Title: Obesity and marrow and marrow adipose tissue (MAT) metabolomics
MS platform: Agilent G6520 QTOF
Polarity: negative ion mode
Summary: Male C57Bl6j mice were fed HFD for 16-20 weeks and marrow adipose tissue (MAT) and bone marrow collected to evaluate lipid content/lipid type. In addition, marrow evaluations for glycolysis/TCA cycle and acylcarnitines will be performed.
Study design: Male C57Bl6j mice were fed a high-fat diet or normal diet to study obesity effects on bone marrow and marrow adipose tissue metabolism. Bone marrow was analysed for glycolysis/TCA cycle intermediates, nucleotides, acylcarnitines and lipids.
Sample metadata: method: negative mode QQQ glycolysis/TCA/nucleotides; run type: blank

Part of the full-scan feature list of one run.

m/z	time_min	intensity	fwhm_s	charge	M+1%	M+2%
330.976	32.18	4.7e2	15	-	-	-
442.870	32.18	4.5e2	40	-	-	-
486.258	32.18	3.9e2	7	-	-	-
325.186	32.20	5.7e2	29	-	-	-
412.825	32.20	4.0e2	21	-	-	-
326.025	32.20	3.7e2	12	-	-	-
208.070	32.21	4.1e2	18	-	-	-
461.267	32.23	7.3e2	7	1	39	-
488.284	32.23	5.8e2	6	-	-	-
501.261	32.23	4.5e2	10	-	-	-
337.901	32.23	3.5e2	17	-	-	-
388.131	32.23	3.4e2	9	-	-	-
274.052	32.25	6.5e2	40	-	-	-
311.906	32.25	6.4e2	67	-	-	-
309.105	32.25	4.1e2	5	-	-	-
136.935	32.25	3.8e2	11	-	-	-
282.251	32.26	4.9e2	8	-	-	-
486.250	32.28	4.0e2	7	-	-	-
415.179	32.28	3.3e2	6	-	-	-
330.921	32.30	7.5e2	27	-	-	-
515.284	32.30	4.2e2	12	-	-	-
265.152	32.30	4.0e2	8	-	-	-
338.895	32.30	3.8e2	12	-	-	-
269.249	32.30	3.3e2	5	-	-	-
289.910	32.33	8.0e2	49	-	-	-
250.979	32.33	4.5e2	6	-	-	-
290.907	32.36	7.6e2	55	-	-	-
585.344	32.36	5.0e2	13	-	-	-
335.907	32.36	4.4e2	7	-	-	-
348.876	32.38	5.1e2	21	-	-	-
180.992	32.41	4.5e2	24	-	-	-
529.295	32.43	4.0e2	6	-	-	-
294.891	32.45	6.1e2	22	-	-	-
314.906	32.45	5.3e2	15	-	-	-
291.092	32.46	4.5e2	10	-	-	-
259.925	32.46	3.8e2	13	-	-	-
282.253	32.48	3.7e2	15	-	-	-
209.938	32.51	5.1e2	8	-	-	-
403.000	32.51	4.8e2	25	-	-	-
338.901	32.51	4.0e2	15	-	-	-
